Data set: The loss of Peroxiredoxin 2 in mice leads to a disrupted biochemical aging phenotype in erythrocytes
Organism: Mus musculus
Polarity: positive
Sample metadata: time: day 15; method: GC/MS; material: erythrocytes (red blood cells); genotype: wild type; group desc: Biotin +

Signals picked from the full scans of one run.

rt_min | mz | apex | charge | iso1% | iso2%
3.74 | 72.2 | 3.6e5 | - | - | -
3.88 | 115.1 | 2.6e6 | 1 | 8 | -
3.88 | 114.3 | 4.5e5 | - | - | -
3.89 | 100.1 | 7.3e5 | 1 | 13 | 6
3.89 | 197.6 | 3.4e5 | - | - | -
3.89 | 58.1 | 1.7e7 | 1 | 4 | -
3.89 | 86.1 | 7.2e6 | 1 | 6 | 1
3.89 | 72.1 | 4.7e6 | - | - | -
3.89 | 126.0 | 2.6e6 | 1 | 5 | -
3.89 | 56.1 | 2.5e6 | - | - | -
3.89 | 183.2 | 2.5e6 | 1 | 9 | 1
3.89 | 69.0 | 2.3e6 | - | - | -
3.89 | 57.1 | 1.5e6 | - | - | -
3.89 | 85.1 | 1.3e6 | - | - | -
3.89 | 198.2 | 1.1e6 | 1 | 9 | 2
3.89 | 78.1 | 8.3e5 | 1 | 11 | 2
3.89 | 169.1 | 7.8e5 | 1 | 15 | -
3.89 | 71.2 | 7.0e5 | - | - | -
3.89 | 70.1 | 6.9e5 | - | - | -
3.89 | 84.1 | 3.4e5 | - | - | -
3.91 | 281.1 | 7.1e5 | 1 | 20 | 19
3.96 | 157.2 | 4.5e5 | 1 | 16 | 9
3.96 | 75.0 | 1.2e6 | - | - | -
3.96 | 129.1 | 6.4e5 | 1 | 15 | -
3.99 | 146.7 | 3.9e5 | - | - | -
4.03 | 58.1 | 8.0e5 | - | - | -
4.04 | 72.1 | 3.1e6 | - | - | -
4.04 | 86.2 | 8.7e5 | - | - | -
4.04 | 126.2 | 7.7e5 | 1 | 11 | 9
4.04 | 56.1 | 5.9e5 | - | - | -
4.04 | 71.1 | 4.0e5 | - | - | -
4.04 | 70.1 | 3.6e5 | - | - | -
4.06 | 248.1 | 3.9e5 | 1 | 26 | -
4.08 | 173.6 | 6.4e5 | - | - | -
4.09 | 73.0 | 2.6e7 | 1 | 8 | 6
4.09 | 147.1 | 2.0e7 | 1 | 16 | 8
4.09 | 262.2 | 4.8e6 | 1 | 25 | 18
4.09 | 174.1 | 4.7e6 | 1 | 17 | 10
4.09 | 151.1 | 4.4e6 | 1 | 14 | 7
4.09 | 77.0 | 3.4e6 | 1 | 6 | 2
4.09 | 100.0 | 2.4e6 | 1 | 11 | 9
4.09 | 72.1 | 2.2e6 | - | - | -
4.09 | 266.1 | 2.0e6 | 1 | 25 | 14
4.09 | 131.0 | 1.8e6 | - | - | -
4.09 | 221.1 | 1.2e6 | - | - | -
4.09 | 158.1 | 9.1e5 | 1 | 17 | 14
4.09 | 145.7 | 8.6e5 | - | - | -
4.09 | 133.1 | 7.9e5 | - | - | -
4.09 | 150.2 | 7.9e5 | - | - | -
4.09 | 59.1 | 6.9e5 | 1 | 10 | 16
4.09 | 168.1 | 6.0e5 | 1 | 20 | 17
4.09 | 117.0 | 5.6e5 | - | - | -
4.09 | 76.2 | 5.2e5 | - | - | -
4.09 | 132.1 | 4.8e5 | - | - | -
4.09 | 135.1 | 4.4e5 | - | - | -
4.09 | 224.1 | 4.2e5 | 1 | 6 | 13
4.09 | 58.1 | 3.7e5 | - | - | -
4.09 | 115.1 | 3.5e5 | - | - | -
4.09 | 222.2 | 3.5e5 | - | - | -
4.09 | 145.1 | 6.0e5 | - | - | -
4.09 | 71.2 | 5.7e5 | - | - | -
4.09 | 261.1 | 4.4e5 | - | - | -
4.16 | 207.1 | 1.7e6 | 1 | 22 | 9
4.16 | 295.1 | 3.4e5 | 1 | 28 | 12
4.22 | 115.1 | 4.8e5 | - | - | -
4.22 | 86.1 | 1.1e6 | 1 | 5 | -
4.31 | 207.1 | 1.5e6 | 1 | 24 | 12
4.34 | 174.1 | 1.0e6 | 1 | 12 | 5
4.34 | 130.1 | 8.8e5 | - | - | -
4.36 | 73.0 | 3.2e7 | 1 | 10 | 10
4.36 | 147.1 | 2.8e7 | 1 | 14 | 8
4.36 | 117.1 | 2.1e7 | 1 | 11 | 4
4.36 | 191.2 | 4.6e6 | - | - | -
4.36 | 190.2 | 3.7e6 | - | - | -
4.36 | 66.1 | 3.0e6 | 1 | 11 | 1
4.36 | 116.1 | 1.8e6 | - | - | -
4.36 | 133.1 | 1.7e6 | 1 | 15 | 10
4.36 | 59.1 | 1.4e6 | - | - | -
4.36 | 192.2 | 1.2e6 | - | - | -
4.36 | 88.1 | 1.2e6 | - | - | -
4.36 | 131.1 | 1.2e6 | - | - | -
4.36 | 219.1 | 1.1e6 | 1 | 18 | 13
4.36 | 58.1 | 7.4e5 | - | - | -
4.36 | 189.2 | 6.1e5 | - | - | -
4.36 | 55.1 | 5.8e5 | - | - | -
4.36 | 71.1 | 5.2e5 | - | - | -
4.36 | 87.1 | 4.5e5 | - | - | -
4.36 | 61.1 | 4.3e5 | 1 | 10 | 11
4.36 | 193.2 | 4.1e5 | 1 | 17 | -
4.36 | 188.2 | 3.6e5 | - | - | -
4.36 | 101.1 | 3.4e5 | - | - | -
4.37 | 72.1 | 2.7e6 | - | - | -
4.37 | 146.2 | 2.4e6 | - | - | -
4.37 | 115.0 | 6.3e5 | - | - | -
4.37 | 52.1 | 4.7e5 | - | - | -
4.43 | 221.1 | 1.0e6 | 1 | 23 | 14
4.46 | 146.1 | 3.4e5 | - | - | -
4.47 | 73.0 | 1.8e7 | 1 | 8 | 7
4.47 | 147.1 | 4.0e6 | 1 | 16 | 7
4.47 | 103.0 | 3.7e6 | 1 | 12 | 6
